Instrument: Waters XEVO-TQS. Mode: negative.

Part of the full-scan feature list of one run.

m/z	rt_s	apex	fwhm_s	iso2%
115.168	325	2.1e7	119	-
206.015	325	1.7e7	111	-
216.578	325	1.2e7	108	-
216.899	328	1.6e7	95	-
217.091	328	1.5e7	108	-
216.707	328	1.5e7	87	-
216.771	328	1.4e7	103	-
216.963	328	1.4e7	97	-
203.838	331	2.3e7	113	-
205.823	333	1.9e7	113	-
217.027	333	1.4e7	100	-
204.095	341	1.9e7	111	-
205.695	341	1.8e7	113	-
217.155	341	1.3e7	105	-
203.710	344	2.1e7	111	-
204.159	344	1.3e7	113	-
114.912	346	2.8e7	119	-
205.439	346	1.3e7	113	-
206.143	352	1.3e7	105	-
114.720	354	2.7e7	119	-
115.232	354	1.4e7	119	-
216.835	354	1.3e7	116	-
114.592	362	2.0e7	119	-
203.774	365	2.2e7	111	-
203.966	365	2.1e7	111	-
203.454	365	1.8e7	105	-
203.518	365	1.6e7	111	-
203.390	365	1.3e7	113	-
203.902	373	2.2e7	113	-
203.646	373	2.2e7	111	-
114.784	375	2.6e7	119	-
205.759	375	2.0e7	113	-
205.951	375	1.8e7	113	-
205.631	378	1.7e7	111	-
283.094	378	1.2e7	119	-
117.217	410	1.3e8	26	-
117.153	410	1.3e8	29	-
117.089	410	1.3e8	29	-
117.025	410	1.3e8	29	-
116.897	410	1.3e8	29	-
116.961	410	1.3e8	29	-
116.704	410	1.3e8	26	-
116.833	410	1.3e8	29	-
116.769	410	1.3e8	26	-
256.911	410	6.2e7	11	-
256.783	410	6.0e7	11	-
257.103	410	5.7e7	11	-
72.656	410	5.5e7	11	-
257.039	410	5.4e7	11	-
257.167	410	5.3e7	11	-
256.655	410	5.2e7	11	-
72.592	410	4.9e7	21	-
257.231	410	4.4e7	11	-
72.528	410	4.1e7	21	-
257.295	410	4.0e7	11	-
257.359	410	2.4e7	11	-
118.177	410	1.9e7	24	-
117.793	410	1.9e7	21	-
117.985	410	1.7e7	24	-
118.113	410	1.7e7	24	-
98.906	410	1.7e7	21	-
99.162	410	1.7e7	24	-
257.423	410	1.5e7	11	-
117.281	412	1.3e8	26	-
116.640	412	1.3e8	26	-
116.576	412	1.3e8	26	-
116.512	412	1.3e8	26	-
117.345	412	1.2e8	32	-
116.448	412	8.9e7	26	-
73.040	412	7.0e7	21	-
72.784	412	6.4e7	21	-
73.168	412	6.3e7	21	-
72.912	412	6.3e7	24	-
72.976	412	6.2e7	24	-
256.718	412	5.8e7	11	-
72.848	412	5.7e7	21	-
72.720	412	5.6e7	21	-
256.975	412	5.5e7	11	-
256.847	412	5.2e7	11	-
73.232	412	5.1e7	21	-
117.409	412	4.9e7	21	-
256.590	412	4.3e7	11	-
256.526	412	3.8e7	11	-
73.296	412	3.6e7	21	-
116.384	412	2.9e7	24	-
256.462	412	2.8e7	16	-
72.464	412	2.2e7	24	-
73.360	412	1.9e7	11	-
117.857	412	1.8e7	32	-
118.049	412	1.8e7	21	-
98.970	412	1.8e7	24	-
98.842	412	1.7e7	21	-
98.714	412	1.7e7	24	-
256.398	412	1.6e7	16	-
98.778	412	1.5e7	21	-
118.241	412	1.5e7	11	-
117.921	412	1.5e7	24	-
117.729	412	1.5e7	24	-
98.650	412	1.4e7	24	-
117.665	412	1.3e7	24	-
214.786	415	1.4e7	37	-
215.042	415	1.3e7	34	-
214.594	415	1.3e7	34	-
214.722	417	1.3e7	40	-
147.051	420	1.7e7	8	-
146.859	420	1.5e7	8	-
146.667	420	1.4e7	8	-
214.850	420	1.3e7	37	-
214.978	420	1.3e7	32	-
147.179	420	1.2e7	8	-
73.104	423	6.7e7	24	-
99.098	423	1.9e7	24	-
99.034	423	1.9e7	24	-
99.226	423	1.7e7	24	-
214.658	423	1.3e7	32	-
98.586	423	1.3e7	24	-
98.522	423	1.3e7	21	-
117.089	425	1.3e8	29	-
116.961	425	1.3e8	29	-
116.897	425	1.3e8	29	-
147.051	431	2.6e7	8	-
146.795	431	2.4e7	11	-
146.923	431	2.4e7	8	-
147.115	431	2.2e7	8	-
147.179	431	2.0e7	8	-
145.899	431	1.9e7	11	-
145.963	431	1.8e7	13	-
146.091	431	1.8e7	11	-
146.603	431	1.7e7	13	-
146.155	431	1.7e7	11	-
145.835	431	1.6e7	13	-
146.027	431	1.4e7	11	-
145.771	431	1.4e7	11	-
146.219	431	1.3e7	11	-
146.987	433	2.3e7	11	-
146.859	433	2.2e7	8	-
146.667	433	2.1e7	8	-
147.244	433	2.0e7	8	-
146.731	433	1.9e7	8	-
146.539	433	1.3e7	16	-
147.308	433	1.2e7	13	-
206.015	436	1.9e7	66	-
203.966	441	2.1e7	63	-
204.030	441	2.0e7	47	-
203.582	441	1.7e7	66	-
203.838	444	2.1e7	42	-
205.887	444	2.0e7	63	-
203.774	444	1.9e7	61	-
205.951	444	1.8e7	63	-
205.823	444	1.8e7	63	-
205.631	444	1.7e7	42	-
203.518	444	1.7e7	42	-
205.695	444	1.6e7	47	-
205.759	444	1.6e7	45	-
206.079	444	1.5e7	34	-
205.567	444	1.4e7	66	-
204.159	444	1.3e7	61	-
203.646	446	1.5e7	71	-
204.095	452	1.5e7	66	-
96.793	465	5.3e7	13	-
96.729	465	5.3e7	11	-
97.049	465	5.3e7	11	-
96.857	465	5.2e7	11	-
96.665	465	5.2e7	11	-
97.113	465	5.2e7	11	-
96.921	465	5.1e7	11	-
96.985	465	4.9e7	13	-
96.601	465	4.9e7	13	-
97.177	465	4.6e7	11	-
96.537	465	4.1e7	11	-
96.473	465	3.8e7	11	-
97.241	465	3.4e7	11	-
96.409	465	2.4e7	11	-
97.305	465	1.8e7	11	-
114.720	478	2.8e7	63	-
97.113	478	2.7e7	16	-
96.665	478	2.5e7	16	-
114.656	478	2.4e7	66	-
97.177	478	2.2e7	16	-
115.232	478	1.9e7	63	-
96.409	478	1.2e7	13	-
78.866	481	5.5e7	11	-
79.058	481	5.4e7	11	-
78.802	481	5.3e7	11	-
78.738	481	5.2e7	11	-
78.674	481	5.2e7	11	-
78.994	481	5.1e7	13	-
78.610	481	5.1e7	11	-
79.122	481	4.9e7	11	-
78.930	481	4.8e7	11	-
78.546	481	4.8e7	11	-
78.482	481	4.0e7	11	-
79.186	481	3.7e7	11	-
78.418	481	3.4e7	11	-
114.784	481	3.0e7	61	-
79.250	481	3.0e7	11	-
97.049	481	2.9e7	13	-
114.912	481	2.9e7	69	-
96.921	481	2.8e7	16	-
115.104	481	2.8e7	18	-
